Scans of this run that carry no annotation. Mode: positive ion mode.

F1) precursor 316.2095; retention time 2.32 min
> 316.2127 / 100
> 293.1040 / 17
> 283.1554 / 14
> 281.0959 / 24
> 279.1210 / 13
> 277.0799 / 15
> 274.0754 / 16
> 267.0743 / 16
> 264.0918 / 16
> 263.0909 / 19
> 261.1201 / 13
> 256.1352 / 15
> 251.0705 / 14
> 245.1131 / 19
> 239.1301 / 14
> 236.0765 / 13
> 228.1099 / 14
> 224.1356 / 13
> 219.1284 / 16
> 219.1078 / 14
> 212.1738 / 15
> 211.1188 / 15
> 211.0494 / 14
> 210.0877 / 14
> 209.0840 / 16
> 197.0762 / 32
> 187.1123 / 13
> 184.1706 / 15
> 182.0556 / 26
> 179.0293 / 19
> 177.0615 / 15
> 158.0416 / 13
> 130.0875 / 13
> 124.1172 / 15
> 123.1159 / 24
> 102.0913 / 59

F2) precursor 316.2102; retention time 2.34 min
> 316.2113 / 100
> 299.1116 / 21
> 291.0770 / 33
> 282.0950 / 29
> 281.1443 / 20
> 281.1046 / 32
> 271.0868 / 25
> 265.1364 / 21
> 265.1104 / 20
> 258.0804 / 20
> 255.1176 / 31
> 254.8899 / 24
> 229.1332 / 26
> 227.0881 / 46
> 213.0929 / 24
> 209.0806 / 68
> 201.1474 / 23
> 201.1207 / 30
> 197.0795 / 47
> 194.0972 / 20
> 194.0587 / 62
> 182.0523 / 39
> 172.0396 / 19
> 169.0507 / 21
> 167.0358 / 21
> 163.0752 / 29
> 159.1065 / 21
> 159.0542 / 26
> 154.9867 / 20
> 149.0575 / 26
> 123.1219 / 21
> 111.1031 / 19
> 102.0908 / 35
> 97.0408 / 21
> 91.0392 / 35
> 90.0525 / 19

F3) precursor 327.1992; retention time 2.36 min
> 327.2035 / 100
> 325.1331 / 6
> 314.1440 / 5
> 313.1219 / 5
> 307.0660 / 6
> 294.2364 / 6
> 277.0865 / 7
> 271.1981 / 5
> 268.0771 / 6
> 267.1362 / 6
> 265.1665 / 6
> 262.1548 / 6
> 261.0623 / 6
> 243.1447 / 5
> 239.1572 / 11
> 234.1582 / 6
> 221.1382 / 11
> 220.0928 / 6
> 215.1313 / 6
> 209.1283 / 5
> 195.1253 / 10
> 183.0838 / 7
> 178.1193 / 15
> 177.1101 / 20
> 161.0634 / 7
> 159.1143 / 6
> 155.0758 / 6
> 154.0540 / 6
> 150.0538 / 6
> 133.0861 / 51
> 123.0773 / 5
> 121.0653 / 6
> 107.0623 / 5
> 97.0584 / 6
> 90.0638 / 6
> 89.0577 / 51

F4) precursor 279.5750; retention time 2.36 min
> 277.0728 / 65
> 269.0826 / 20
> 269.0584 / 19
> 268.0714 / 79
> 263.0986 / 30
> 259.0637 / 100
> 255.0773 / 19
> 244.0735 / 19
> 241.0329 / 18
> 223.0539 / 36
> 223.0256 / 18
> 222.0785 / 26
> 221.0535 / 18
> 212.0482 / 18
> 209.0862 / 20
> 201.0061 / 17
> 189.0507 / 19
> 187.0257 / 29
> 185.0792 / 76
> 185.0036 / 20
> 184.0302 / 22
> 183.0784 / 22
> 178.0853 / 17
> 172.0317 / 19
> 171.0386 / 17
> 165.0511 / 19
> 162.0347 / 18
> 161.0634 / 18
> 159.1169 / 19
> 154.0614 / 21
> 150.0879 / 20
> 149.0583 / 18
> 140.9861 / 17
> 124.9902 / 18
> 98.9736 / 19
> 97.0250 / 17

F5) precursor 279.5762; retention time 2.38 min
> 277.0721 / 41
> 269.0325 / 18
> 268.1714 / 17
> 268.1035 / 20
> 268.0704 / 77
> 265.1392 / 17
> 263.0997 / 17
> 263.0800 / 23
> 261.0639 / 18
> 259.1650 / 17
> 259.0666 / 100
> 251.1571 / 18
> 243.1197 / 17
> 236.0470 / 17
> 235.0451 / 19
> 225.0033 / 18
> 223.0517 / 21
> 222.0872 / 17
> 216.9916 / 18
> 213.0780 / 18
> 211.0609 / 18
> 203.0249 / 17
> 197.9141 / 18
> 195.0714 / 17
> 187.0255 / 18
> 185.0801 / 33
> 183.1294 / 17
> 183.0728 / 20
> 170.9916 / 17
> 159.1142 / 18
> 140.9892 / 17
> 138.9725 / 18
> 124.9878 / 17
> 117.0544 / 20
> 113.0222 / 18
> 87.0420 / 19

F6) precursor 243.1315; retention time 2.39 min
> 243.1282 / 83
> 234.1093 / 17
> 229.1660 / 20
> 226.9989 / 21
> 225.1216 / 42
> 225.0361 / 19
> 221.0592 / 22
> 214.0669 / 22
> 209.1857 / 21
> 207.1498 / 19
> 197.1292 / 100
> 197.0471 / 26
> 185.0472 / 22
> 183.1024 / 18
> 179.1064 / 18
> 164.0727 / 17
> 154.0390 / 21
> 153.0865 / 19
> 153.0599 / 24
> 151.0280 / 22
> 145.0999 / 16
> 143.0955 / 21
> 141.0884 / 18
> 137.0913 / 19
> 133.1034 / 20
> 132.1008 / 66
> 129.0620 / 37
> 127.0679 / 18
> 121.1025 / 18
> 119.0872 / 19
> 115.0754 / 19
> 111.0798 / 16
> 103.0539 / 18
> 97.9899 / 16
> 87.0967 / 19
> 86.0966 / 38

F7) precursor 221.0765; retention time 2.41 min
> 221.0770 / 100
> 219.0428 / 18
> 217.0766 / 21
> 213.0703 / 16
> 210.0751 / 30
> 207.1297 / 20
> 205.1181 / 16
> 204.0507 / 29
> 203.0568 / 21
> 200.0731 / 12
> 198.0885 / 30
> 197.7629 / 22
> 197.0415 / 14
> 192.0257 / 22
> 183.0243 / 22
> 181.0561 / 12
> 178.0890 / 16
> 177.1223 / 21
> 161.0582 / 15
> 157.0498 / 23
> 156.0711 / 19
> 147.9861 / 13
> 145.0495 / 22
> 139.0533 / 17
> 137.0656 / 15
> 136.1050 / 21
> 135.0506 / 19
> 111.0588 / 21
> 89.0598 / 20
> 87.0447 / 12
> 85.0270 / 14
> 79.9678 / 22

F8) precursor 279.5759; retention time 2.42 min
> 277.1426 / 60
> 277.0764 / 81
> 268.0638 / 94
> 265.0906 / 63
> 262.1597 / 74
> 260.1432 / 72
> 259.0561 / 68
> 249.1111 / 81
> 245.2219 / 62
> 243.1414 / 60
> 239.0469 / 56
> 235.0542 / 68
> 223.0611 / 60
> 222.1091 / 63
> 221.0829 / 79
> 219.0781 / 59
> 215.1369 / 63
> 211.0493 / 84
> 208.0215 / 57
> 203.0824 / 74
> 197.0862 / 61
> 189.0587 / 67
> 179.0718 / 79
> 178.0134 / 84
> 175.0729 / 62
> 175.0307 / 77
> 166.0928 / 100
> 157.0647 / 88
> 150.0293 / 55
> 149.0217 / 57
> 141.0908 / 59
> 139.0392 / 62
> 129.0702 / 83
> 126.9804 / 73
> 123.0794 / 60
> 98.9695 / 67

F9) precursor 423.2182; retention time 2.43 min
> 423.2214 / 100
> 421.2389 / 6
> 421.2030 / 6
> 421.1659 / 9
> 380.1665 / 6
> 377.0955 / 8
> 370.2094 / 5
> 365.1719 / 5
> 364.1648 / 5
> 362.1932 / 5
> 361.1609 / 6
> 359.2141 / 5
> 339.0899 / 5
> 318.1386 / 5
> 318.0392 / 5
> 313.2111 / 5
> 309.6796 / 5
> 309.0775 / 6
> 249.1047 / 5
> 237.1009 / 5
> 235.1038 / 6
> 234.0787 / 9
> 222.1431 / 5
> 211.1445 / 5
> 209.0761 / 6
> 208.0759 / 6
> 197.0770 / 11
> 189.0832 / 5
> 181.0372 / 5
> 179.0291 / 5
> 173.1321 / 5
> 172.1045 / 5
> 163.1053 / 5
> 147.1133 / 5
> 138.0763 / 6
> 84.0443 / 5

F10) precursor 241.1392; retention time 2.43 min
> 241.1405 / 100
> 237.1304 / 22
> 234.0787 / 25
> 230.0887 / 36
> 221.0738 / 22
> 220.1161 / 24
> 220.0718 / 23
> 215.0667 / 29
> 212.1202 / 37
> 210.0845 / 24
> 208.0657 / 23
> 207.0952 / 25
> 205.0240 / 25
> 199.0948 / 27
> 197.1252 / 25
> 194.0247 / 21
> 185.9247 / 21
> 181.0799 / 22
> 176.9527 / 21
> 167.0328 / 25
> 166.1209 / 24
> 164.1185 / 28
> 161.0681 / 24
> 158.0939 / 22
> 153.0893 / 33
> 149.0629 / 22
> 145.0446 / 23
> 138.0623 / 26
> 135.1166 / 26
> 132.1086 / 26
> 129.0995 / 21
> 121.0651 / 24
> 111.0294 / 28
> 109.0689 / 25
> 97.0660 / 21
> 90.0617 / 26

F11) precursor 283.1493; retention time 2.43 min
> 283.1510 / 100
> 268.0832 / 13
> 267.1195 / 13
> 265.1334 / 25
> 262.0491 / 19
> 257.0737 / 13
> 255.0509 / 13
> 251.1317 / 13
> 249.1518 / 13
> 245.0909 / 14
> 239.1329 / 16
> 227.0677 / 13
> 223.1293 / 15
> 222.0840 / 17
> 206.1226 / 15
> 205.0867 / 23
> 197.1336 / 13
> 189.0667 / 14
> 189.0038 / 13
> 188.1183 / 13
> 188.0677 / 13
> 185.0112 / 13
> 183.1023 / 13
> 174.9385 / 13
> 168.9442 / 15
> 163.1053 / 13
> 163.0138 / 13
> 156.0834 / 14
> 142.0426 / 13
> 139.1096 / 16
> 119.0828 / 14
> 109.0606 / 17
> 101.0213 / 12
> 99.0486 / 15
> 97.1033 / 15
> 95.0860 / 14

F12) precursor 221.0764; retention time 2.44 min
> 221.0777 / 100
> 204.0932 / 58
> 202.0568 / 48
> 200.9663 / 24
> 199.0973 / 50
> 199.0495 / 40
> 193.1192 / 39
> 189.0503 / 56
> 187.0498 / 48
> 184.1055 / 48
> 181.0881 / 30
> 180.9462 / 38
> 179.1063 / 34
> 179.0530 / 54
> 175.0253 / 50
> 174.0788 / 34
> 171.0357 / 45
> 170.1103 / 47
> 156.0710 / 32
> 140.9796 / 42
> 130.9946 / 38
> 126.9848 / 40
> 105.0310 / 67
> 86.0910 / 50
> 85.0985 / 44
> 84.9572 / 33

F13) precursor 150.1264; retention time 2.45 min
> 150.1266 / 100
> 141.0576 / 1
> 136.1142 / 2
> 135.1026 / 4
> 132.9907 / 2
> 132.0052 / 2
> 131.0356 / 3
> 130.0759 / 1
> 128.0163 / 4
> 121.0936 / 3
> 118.9611 / 2
> 111.0168 / 3
> 109.0689 / 3

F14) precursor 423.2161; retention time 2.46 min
> 423.2176 / 100
> 417.1761 / 9
> 405.2106 / 8
> 403.1380 / 9
> 393.1429 / 9
> 362.2028 / 9
> 361.1723 / 9
> 361.1100 / 12
> 312.1219 / 9
> 300.1748 / 9
> 283.1549 / 9
> 270.1072 / 8
> 268.1026 / 9
> 255.1117 / 9
> 247.1234 / 12
> 240.0446 / 8
> 239.1113 / 9
> 237.1169 / 9
> 233.1052 / 11
> 224.1054 / 8
> 221.0815 / 10
> 216.9152 / 9
> 210.1277 / 9
> 207.0608 / 22
> 187.9164 / 9
> 185.0653 / 8
> 180.1385 / 9
> 177.0665 / 9
> 176.0590 / 8
> 151.0376 / 9
> 143.0786 / 8
> 139.0344 / 8
> 136.0724 / 10
> 129.0452 / 9
> 127.1104 / 10
> 93.0707 / 9

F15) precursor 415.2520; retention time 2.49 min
> 415.2543 / 100
> 413.2482 / 10
> 399.0768 / 11
> 398.2184 / 9
> 395.1794 / 10
> 371.7812 / 9
> 371.2864 / 9
> 371.2304 / 37
> 353.1911 / 9
> 294.6834 / 9
> 283.1485 / 12
> 281.1060 / 10
> 272.0801 / 11
> 221.1411 / 31
> 219.0899 / 9
> 215.1456 / 8
> 215.0902 / 9
> 207.1240 / 9
> 206.1284 / 9
> 197.0834 / 11
> 193.0806 / 10
> 186.1283 / 8
> 181.0480 / 10
> 178.1096 / 11
> 177.1124 / 21
> 171.1139 / 13
> 165.0505 / 9
> 157.0622 / 9
> 149.0970 / 9
> 135.1154 / 9
> 133.0853 / 45
> 129.0996 / 11
> 114.8769 / 8
> 95.0861 / 11
> 89.0578 / 12
> 86.0966 / 9

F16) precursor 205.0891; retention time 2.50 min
> 205.0900 / 100
> 195.0852 / 3
> 194.1053 / 4
> 189.0724 / 3
> 189.0422 / 6
> 188.2195 / 3
> 188.0694 / 4
> 187.0915 / 6
> 183.0774 / 18
> 182.0617 / 3
> 181.0614 / 3
> 174.0920 / 2
> 174.0724 / 3
> 167.0690 / 2
> 164.0753 / 2
> 161.0658 / 12
> 160.1048 / 3
> 160.0545 / 4
> 159.1041 / 4
> 155.0360 / 4
> 150.1536 / 3
> 145.0208 / 3
> 141.0873 / 3
> 135.9657 / 3
> 129.0679 / 3
> 120.0796 / 3
> 114.0890 / 4
> 106.0514 / 3
> 105.0230 / 3
> 98.9893 / 3

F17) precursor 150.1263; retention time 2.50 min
> 150.1268 / 100
> 146.0412 / 3
> 142.9265 / 5
> 141.0908 / 2
> 139.0463 / 5
> 136.9911 / 3
> 135.1015 / 7
> 133.0786 / 11
> 133.0620 / 3
> 132.0023 / 7
> 130.9605 / 2
> 128.0209 / 4
> 123.0883 / 4
> 121.0981 / 4
> 110.0071 / 3
> 105.0638 / 3
> 105.0291 / 3
> 97.0269 / 5
> 89.0579 / 3
> 88.0111 / 3
> 87.9495 / 3
> 84.9610 / 2
> 79.0574 / 4

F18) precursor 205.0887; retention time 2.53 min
> 205.0877 / 100
> 202.9889 / 19
> 195.0131 / 15
> 193.0476 / 17
> 190.0452 / 17
> 189.1300 / 16
> 188.9931 / 13
> 188.0684 / 17
> 187.0928 / 36
> 186.9483 / 19
> 184.0302 / 19
> 183.0738 / 32
> 173.0643 / 9
> 170.9956 / 19
> 165.0839 / 21
> 163.0471 / 16
> 162.0676 / 28
> 161.0684 / 21
> 160.0546 / 24
> 159.0616 / 18
> 158.1292 / 19
> 152.0571 / 23
> 151.0794 / 20
> 149.0923 / 15
> 141.0882 / 23
> 136.0796 / 12
> 133.0713 / 25
> 133.0414 / 19
> 123.0839 / 21
> 123.0199 / 28
> 120.0797 / 22
> 101.0314 / 27
> 97.0956 / 25
> 95.0840 / 21

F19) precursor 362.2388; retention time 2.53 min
> 362.2399 / 100
> 360.3168 / 8
> 360.2354 / 16
> 360.2073 / 7
> 345.1398 / 8
> 341.1091 / 6
> 333.1321 / 6
> 321.0780 / 6
> 309.0395 / 6
> 305.0221 / 6
> 286.1876 / 6
> 277.0401 / 7
> 276.0637 / 6
> 273.0464 / 7
> 269.1240 / 7
> 267.0483 / 6
> 261.1265 / 6
> 259.0755 / 8
> 249.9413 / 5
> 248.0883 / 6
> 247.0237 / 6
> 245.0071 / 7
> 230.0588 / 7
> 227.1040 / 9
> 221.0919 / 7
> 189.0424 / 6
> 188.1323 / 6
> 183.0999 / 6
> 182.9249 / 6
> 182.0779 / 7
> 181.0465 / 7
> 166.0878 / 7
> 160.0672 / 6
> 139.0769 / 6
> 130.0512 / 6
> 86.0948 / 6

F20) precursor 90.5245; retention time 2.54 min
> 88.0709 / 9
> 88.0485 / 7
> 88.0223 / 100
> 87.0039 / 25
> 79.0147 / 83
> 78.9956 / 26

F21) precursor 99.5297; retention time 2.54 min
> 97.0074 / 39
> 92.0980 / 29
> 90.9423 / 42
> 89.0054 / 49
> 88.9191 / 7
> 88.0224 / 100
> 88.0037 / 57
> 79.0150 / 47

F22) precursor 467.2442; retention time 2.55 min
> 467.2468 / 100
> 449.1800 / 6
> 428.0351 / 6
> 423.4686 / 9
> 393.2028 / 6
> 385.1035 / 6
> 366.0630 / 8
> 336.9974 / 6
> 319.9058 / 6
> 305.0986 / 6
> 305.0256 / 6
> 300.0547 / 7
> 299.0936 / 6
> 294.0588 / 8
> 285.0642 / 5
> 283.1533 / 26
> 283.1116 / 11
> 281.1387 / 19
> 279.1248 / 5
> 272.0804 / 6
> 256.1686 / 6
> 255.1290 / 7
> 253.0913 / 7
> 249.0768 / 6
> 247.0175 / 6
> 242.1402 / 5
> 236.0838 / 6
> 218.1073 / 6
> 209.0829 / 10
> 205.1183 / 5
> 186.0905 / 6
> 184.1112 / 6
> 173.9556 / 6
> 161.1240 / 8
> 151.0819 / 5
> 93.0708 / 8

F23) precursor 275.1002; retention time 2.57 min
> 275.1009 / 44
> 273.1318 / 11
> 271.2864 / 12
> 258.0752 / 11
> 255.0358 / 11
> 244.0641 / 12
> 244.0112 / 10
> 240.0576 / 9
> 233.1238 / 11
> 232.1100 / 10
> 232.0585 / 9
> 231.1152 / 16
> 229.0971 / 9
> 211.1014 / 19
> 211.0667 / 9
> 205.1012 / 12
> 203.0853 / 15
> 202.0852 / 100
> 197.0724 / 9
> 193.0531 / 13
> 188.0737 / 17
> 184.0753 / 45
> 166.0839 / 9
> 163.0445 / 10
> 160.0952 / 11
> 160.0634 / 9
> 159.0915 / 36
> 156.0867 / 9
> 154.0885 / 9
> 138.0667 / 9
> 132.1019 / 10
> 130.0602 / 9
> 129.0572 / 9
> 120.0819 / 10
> 110.0795 / 9
> 83.8712 / 9

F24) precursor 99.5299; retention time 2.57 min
> 97.5255 / 66
> 90.5230 / 100
> 90.5081 / 78
> 85.5196 / 20

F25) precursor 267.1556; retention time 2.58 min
> 267.1543 / 100
> 265.2009 / 6
> 265.0842 / 8
> 259.1363 / 8
> 258.1633 / 6
> 257.0963 / 7
> 252.1075 / 6
> 250.1112 / 8
> 249.1113 / 6
> 245.0538 / 12
> 237.1124 / 7
> 223.1563 / 9
> 223.0909 / 7
> 223.0434 / 7
> 221.1481 / 7
> 213.1130 / 6
> 211.0060 / 6
> 209.1080 / 9
> 209.0735 / 6
> 205.0869 / 6
> 193.0863 / 9
> 179.1092 / 7
> 179.0666 / 9
> 174.0921 / 8
> 171.1166 / 6
> 159.0791 / 8
> 156.8878 / 6
> 152.1012 / 8
> 146.0701 / 9
> 139.0769 / 8
> 131.0540 / 9
> 112.0089 / 10
> 105.0638 / 11
> 95.0454 / 8
> 93.0670 / 8
> 82.8989 / 10

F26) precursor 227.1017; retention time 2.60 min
> 227.1039 / 100
> 218.0941 / 3
> 207.0647 / 3
> 205.8799 / 3
> 205.0894 / 17
> 204.2554 / 3
> 203.0484 / 3
> 197.0835 / 5
> 194.0929 / 4
> 191.1387 / 3
> 191.0726 / 3
> 189.0379 / 4
> 186.9847 / 3
> 186.9577 / 8
> 185.0845 / 3
> 184.9964 / 3
> 183.0781 / 13
> 179.9812 / 3
> 177.0563 / 3
> 174.0667 / 3
> 173.1315 / 3
> 172.1229 / 3
> 163.9360 / 3
> 162.0618 / 3
> 161.0627 / 5
> 156.0736 / 4
> 151.0867 / 3
> 149.1321 / 3
> 145.0567 / 3
> 144.0446 / 3
> 133.0643 / 3
> 128.9481 / 3
> 110.0753 / 3
> 107.0869 / 3
> 95.0842 / 3
> 85.1004 / 3

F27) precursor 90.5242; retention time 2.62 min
> 90.5214 / 39
> 88.5066 / 49
> 88.2521 / 14
> 88.0216 / 100
> 79.0142 / 59
> 78.9938 / 52
> 76.5158 / 61

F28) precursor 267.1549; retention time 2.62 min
> 267.1564 / 100
> 251.1603 / 9
> 251.1130 / 9
> 249.1120 / 20
> 248.1196 / 11
> 236.0470 / 9
> 227.1369 / 10
> 226.0970 / 8
> 223.0373 / 9
> 221.1243 / 10
> 219.0983 / 8
> 217.0972 / 8
> 204.1417 / 10
> 203.1136 / 11
> 201.0342 / 10
> 193.0723 / 9
> 191.1057 / 10
> 189.1134 / 11
> 186.0931 / 10
> 185.1278 / 8
> 182.0751 / 10
> 177.0641 / 11
> 176.1093 / 10
> 175.0439 / 11
> 165.0557 / 8
> 158.1191 / 9
> 149.0922 / 9
> 149.0315 / 10
> 147.1110 / 9
> 124.0130 / 8
> 123.0750 / 9
> 114.0869 / 12
> 110.0773 / 10
> 109.1044 / 12
> 97.0622 / 8
> 95.0531 / 10

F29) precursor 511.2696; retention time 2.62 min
> 511.2717 / 100
> 509.2673 / 5
> 492.2552 / 5
> 487.0893 / 5
> 485.6803 / 5
> 462.7083 / 5
> 403.1265 / 5
> 395.1782 / 5
> 351.1331 / 6
> 351.1085 / 5
> 329.1410 / 5
> 325.1023 / 5
> 297.1651 / 16
> 283.1490 / 10
> 281.0938 / 5
> 271.1225 / 5
> 269.1389 / 6
> 268.1616 / 5
> 267.1548 / 17
> 265.1386 / 5
> 257.0675 / 5
> 255.1247 / 5
> 251.1304 / 5
> 234.0819 / 7
> 225.1436 / 5
> 181.0535 / 7
> 170.1208 / 6
> 167.0725 / 9
> 163.0718 / 15
> 148.0564 / 5
> 133.0872 / 5
> 124.9967 / 5
> 121.0587 / 5
> 119.0850 / 6
> 108.0426 / 5
> 107.0498 / 7

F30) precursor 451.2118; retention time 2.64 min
> 451.2148 / 100
> 449.2252 / 10
> 449.1973 / 9
> 438.6738 / 6
> 424.4928 / 7
> 394.2062 / 6
> 393.2037 / 24
> 391.0940 / 7
> 386.0763 / 6
> 385.0914 / 7
> 377.1461 / 6
> 375.1929 / 6
> 356.1467 / 7
> 349.1764 / 10
> 341.2375 / 6
> 339.2368 / 6
> 329.6792 / 6
> 328.4012 / 9
> 327.1293 / 7
> 317.0890 / 6
> 297.1279 / 7
> 281.1194 / 6
> 275.1451 / 7
> 269.0684 / 7
> 267.1555 / 6
> 265.0679 / 6
> 264.1226 / 6
> 255.1120 / 9
> 247.1205 / 6
> 239.0961 / 6
> 227.1819 / 6
> 205.0070 / 6
> 182.0859 / 6
> 167.0612 / 6
> 134.1040 / 6
> 111.0630 / 7

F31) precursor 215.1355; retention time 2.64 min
> 215.1391 / 67
> 209.0676 / 14
> 202.0809 / 12
> 198.1415 / 12
> 197.1270 / 36
> 197.0890 / 11
> 196.0705 / 10
> 195.0574 / 11
> 180.0960 / 12
> 179.1118 / 11
> 174.1367 / 12
> 172.1311 / 100
> 171.9193 / 15
> 169.1194 / 18
> 164.0605 / 16
> 157.0847 / 13
> 156.9924 / 12
> 155.1261 / 15
> 155.1073 / 10
> 155.0683 / 11
> 155.0162 / 13
> 154.1227 / 42
> 154.0513 / 14
> 153.0944 / 11
> 139.0791 / 13
> 137.0959 / 14
> 125.0947 / 14
> 123.0838 / 13
> 119.0822 / 11
> 109.0607 / 14
> 107.0831 / 14
> 101.0394 / 11
> 100.0157 / 11
> 99.0467 / 11
> 95.0837 / 10
> 91.0523 / 11

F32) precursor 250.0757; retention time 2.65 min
> 250.0788 / 100
> 233.0698 / 38
> 231.1031 / 25
> 231.0947 / 30
> 230.0798 / 26
> 227.0409 / 27
> 224.0669 / 29
> 222.0990 / 31
> 209.1396 / 23
> 209.0907 / 29
> 209.0705 / 28
> 206.0506 / 23
> 204.1217 / 26
> 203.1192 / 29
> 201.0061 / 24
> 199.1030 / 25
> 192.0726 / 24
> 189.0258 / 28
> 189.0067 / 28
> 187.0690 / 29
> 186.0659 / 28
> 185.0412 / 25
> 184.0533 / 44
> 183.0755 / 62
> 174.0612 / 26
> 159.9991 / 25
> 149.0922 / 23
> 141.0199 / 26
> 139.0759 / 24
> 133.0528 / 24
> 121.1003 / 26
> 121.0630 / 29
> 116.0874 / 24
> 102.0683 / 31
> 89.0204 / 27
> 87.0452 / 28

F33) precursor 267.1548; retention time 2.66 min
> 267.1553 / 77
> 259.1073 / 9
> 250.1802 / 6
> 250.1133 / 17
> 249.1770 / 7
> 249.1498 / 9
> 249.1422 / 6
> 249.1108 / 100
> 237.1091 / 6
> 231.1314 / 7
> 226.9329 / 6
> 226.1047 / 6
> 223.1442 / 7
> 204.0757 / 14
> 204.0392 / 7
> 199.9604 / 6
> 192.0753 / 7
> 190.0615 / 7
> 189.0983 / 14
> 187.1234 / 8
> 187.0795 / 7
> 185.1346 / 8
> 184.0462 / 6
> 175.1176 / 8
> 173.0667 / 7
> 170.0741 / 7
> 169.0970 / 7
> 167.0761 / 7
> 159.8782 / 7
> 159.0783 / 11
> 120.0778 / 7
> 117.1297 / 6
> 111.1112 / 6
> 108.0839 / 7
> 101.0193 / 8
> 81.9592 / 8

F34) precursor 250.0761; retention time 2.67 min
> 250.0779 / 86
> 234.1123 / 33
> 232.1280 / 45
> 231.1222 / 100
> 229.1087 / 33
> 227.1039 / 50
> 221.1065 / 25
> 221.0532 / 29
> 219.0957 / 27
> 214.9938 / 31
> 214.1076 / 27
> 213.1134 / 84
> 205.0911 / 28
> 198.0765 / 27
> 197.0806 / 33
> 192.0835 / 25
> 191.0977 / 60
> 189.1298 / 26
> 189.0560 / 28
> 186.1243 / 28
> 185.0276 / 29
> 175.0096 / 28
> 171.0696 / 25
> 161.0657 / 32
> 157.0844 / 30
> 157.0522 / 27
> 137.0539 / 28
> 128.0164 / 25
> 125.1035 / 28
> 121.0355 / 27
> 120.0861 / 31
> 111.0791 / 25
> 110.9720 / 33
> 107.0489 / 63
> 89.0560 / 27
> 87.0428 / 30

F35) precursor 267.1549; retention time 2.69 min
> 267.1568 / 100
> 265.1295 / 7
> 261.0524 / 7
> 251.1275 / 12
> 250.1142 / 15
> 249.1119 / 74
> 233.1233 / 7
> 231.1256 / 11
> 231.0485 / 8
> 221.1110 / 7
> 219.0955 / 7
> 213.1161 / 8
> 207.1454 / 8
> 207.1040 / 8
> 206.1142 / 8
> 204.0791 / 9
> 203.0711 / 7
> 192.0698 / 8
> 189.0888 / 12
> 188.0479 / 8
> 185.0249 / 7
> 178.0752 / 9
> 172.1072 / 7
> 171.1191 / 7
> 169.0841 / 6
> 163.1283 / 7
> 159.0766 / 8
> 159.0038 / 7
> 157.1221 / 8
> 151.0769 / 8
> 133.1056 / 7
> 127.0433 / 8
> 125.0568 / 8
> 122.9867 / 7
> 112.0890 / 9
> 110.0648 / 8

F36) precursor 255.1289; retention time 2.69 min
> 253.1070 / 11
> 249.0609 / 11
> 246.1204 / 17
> 245.1004 / 17
> 244.1137 / 12
> 237.1368 / 11
> 236.1510 / 12
> 236.1192 / 12
> 232.0614 / 16
> 223.0641 / 11
> 219.1989 / 12
> 213.1739 / 11
> 210.0415 / 12
> 201.0624 / 12
> 199.1059 / 11
> 196.0998 / 11
> 195.0985 / 100
> 183.0869 / 14
> 183.0405 / 12
> 173.1270 / 11
> 171.0592 / 15
> 164.0906 / 15
> 161.0456 / 12
> 153.0501 / 16
> 149.1311 / 14
> 149.0242 / 12
> 145.1215 / 11
> 138.0320 / 12
> 137.0597 / 16
> 133.0597 / 10
> 129.0679 / 12
> 113.0591 / 12
> 109.1002 / 15
> 99.0468 / 11
> 93.0669 / 11
> 89.0542 / 14

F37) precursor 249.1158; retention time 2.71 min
> 249.1160 / 100
> 247.1768 / 3
> 241.9295 / 5
> 241.1191 / 3
> 239.1176 / 3
> 238.0847 / 3
> 233.0709 / 4
> 231.1237 / 14
> 230.1160 / 3
> 230.0556 / 3
> 228.1127 / 3
> 227.1068 / 7
> 219.0958 / 3
> 216.0837 / 4
> 213.1104 / 12
> 207.0867 / 3
> 190.0917 / 3
> 187.0754 / 4
> 185.1142 / 4
> 183.0836 / 3
> 175.0977 / 5
> 167.1074 / 3
> 162.0624 / 3
> 161.0624 / 4
> 160.0620 / 3
> 157.0852 / 5
> 155.1054 / 3
> 152.0520 / 4
> 151.0549 / 3
> 115.0583 / 4
> 111.0811 / 5
> 107.0848 / 3
> 101.9818 / 3
> 95.0104 / 3
> 93.0477 / 3
> 83.0819 / 3

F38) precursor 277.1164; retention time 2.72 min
> 277.1188 / 71
> 258.1718 / 100
> 257.0834 / 45
> 253.1449 / 43
> 248.1007 / 57
> 248.0255 / 50
> 246.1016 / 52
> 236.1020 / 43
> 231.1125 / 44
> 227.1458 / 41
> 227.1008 / 48
> 221.0444 / 51
> 220.9882 / 40
> 215.1286 / 57
> 215.0902 / 46
> 215.0552 / 41
> 204.0925 / 48
> 198.0905 / 43
> 193.9721 / 42
> 187.0730 / 49
> 186.0847 / 43
> 185.1197 / 45
> 176.0380 / 48
> 172.0994 / 45
> 169.1358 / 42
> 166.0851 / 62
> 157.0922 / 43
> 147.0337 / 40
> 142.0593 / 42
> 135.1223 / 42
> 132.1041 / 43
> 131.0471 / 44
> 121.0797 / 50
> 120.0789 / 71
> 106.0863 / 46
> 86.0966 / 50

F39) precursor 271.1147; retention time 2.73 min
> 263.1598 / 37
> 263.1210 / 30
> 259.7550 / 32
> 254.1454 / 31
> 253.1690 / 32
> 253.1338 / 32
> 253.0976 / 38
> 249.1176 / 83
> 248.0507 / 31
> 243.0888 / 51
> 236.1205 / 32
> 234.0759 / 35
> 227.1100 / 29
> 226.1393 / 30
> 212.0974 / 39
> 211.0234 / 31
> 209.1483 / 32
> 207.0479 / 30
> 203.0258 / 33
> 196.0874 / 33
> 195.0939 / 32
> 191.0755 / 38
> 189.0427 / 38
> 183.0756 / 38
> 170.0638 / 29
> 168.1254 / 31
> 158.9612 / 31
> 156.0961 / 34
> 156.0787 / 40
> 152.0546 / 34
> 137.0541 / 29
> 131.9738 / 36
> 126.0470 / 39
> 121.0040 / 32
> 110.0727 / 100
> 99.0444 / 35

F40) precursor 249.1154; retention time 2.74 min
> 249.1129 / 100
> 239.0932 / 11
> 232.1282 / 9
> 232.0403 / 8
> 231.1230 / 19
> 231.0470 / 9
> 230.1162 / 11
> 221.1112 / 11
> 221.0741 / 10
> 214.1111 / 11
> 213.1122 / 18
> 206.0971 / 9
> 205.0556 / 9
> 204.0811 / 18
> 199.0751 / 10
> 195.0965 / 10
> 190.9957 / 8
> 188.0788 / 9
> 185.1198 / 10
> 177.0536 / 10
> 176.0804 / 11
> 175.0914 / 15
> 170.0742 / 9
> 165.0788 / 10
> 162.1234 / 8
> 162.0980 / 8
> 161.0658 / 10
> 159.0825 / 12
> 157.0893 / 15
> 151.0721 / 10
> 149.1020 / 13
> 147.0749 / 10
> 145.0688 / 9
> 139.0816 / 11
> 129.0772 / 9
> 111.0813 / 9

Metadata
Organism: Homo sapiens
Mass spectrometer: maXis
Extract: ethanol-water (1:1)
Time: 4 months after first collection (Time2)
Method: maXis Impact, ESI positive
Material: hand skin swab
Study: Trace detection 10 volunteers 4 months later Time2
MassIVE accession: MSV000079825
